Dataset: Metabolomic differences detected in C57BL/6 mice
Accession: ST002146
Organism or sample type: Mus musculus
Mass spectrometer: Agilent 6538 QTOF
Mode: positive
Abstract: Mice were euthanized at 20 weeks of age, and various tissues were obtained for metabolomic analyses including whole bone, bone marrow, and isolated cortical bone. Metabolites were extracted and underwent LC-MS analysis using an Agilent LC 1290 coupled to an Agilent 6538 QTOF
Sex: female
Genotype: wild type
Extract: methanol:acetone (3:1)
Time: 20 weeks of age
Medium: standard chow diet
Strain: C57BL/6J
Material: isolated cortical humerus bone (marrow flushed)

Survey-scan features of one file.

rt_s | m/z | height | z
120 | 522.594 | 6.0e3 | -
120 | 330.995 | 3.1e3 | -
120 | 287.142 | 2.6e3 | -
120 | 431.775 | 2.4e3 | -
120 | 254.960 | 2.2e3 | -
120 | 494.558 | 2.1e3 | -
120 | 157.140 | 1.8e3 | -
120 | 290.037 | 1.8e3 | -
120 | 680.996 | 1.5e3 | -
120 | 467.799 | 1.4e3 | -
120 | 439.003 | 1.3e3 | -
122 | 523.597 | 3.4e3 | -
122 | 298.340 | 3.4e3 | -
122 | 150.993 | 3.4e3 | -
122 | 344.926 | 2.6e3 | -
122 | 113.105 | 2.2e3 | -
122 | 909.641 | 1.9e3 | -
122 | 715.445 | 1.7e3 | -
122 | 649.619 | 1.4e3 | -
122 | 650.639 | 1.4e3 | -
123 | 270.975 | 1.0e4 | -
123 | 792.553 | 7.4e3 | -
123 | 722.542 | 6.8e3 | 1
123 | 326.373 | 4.4e3 | -
123 | 452.210 | 4.1e3 | -
123 | 550.954 | 3.3e3 | -
123 | 528.966 | 3.3e3 | -
123 | 686.926 | 2.0e3 | -
123 | 441.257 | 2.0e3 | -
123 | 865.497 | 1.9e3 | -
123 | 338.126 | 1.4e3 | -
124 | 913.503 | 8.4e3 | -
124 | 264.075 | 8.0e3 | -
124 | 422.939 | 4.7e3 | -
124 | 430.908 | 4.0e3 | -
124 | 558.918 | 2.7e3 | -
124 | 490.930 | 2.6e3 | -
124 | 482.964 | 2.6e3 | -
124 | 596.954 | 2.2e3 | -
124 | 486.287 | 2.2e3 | -
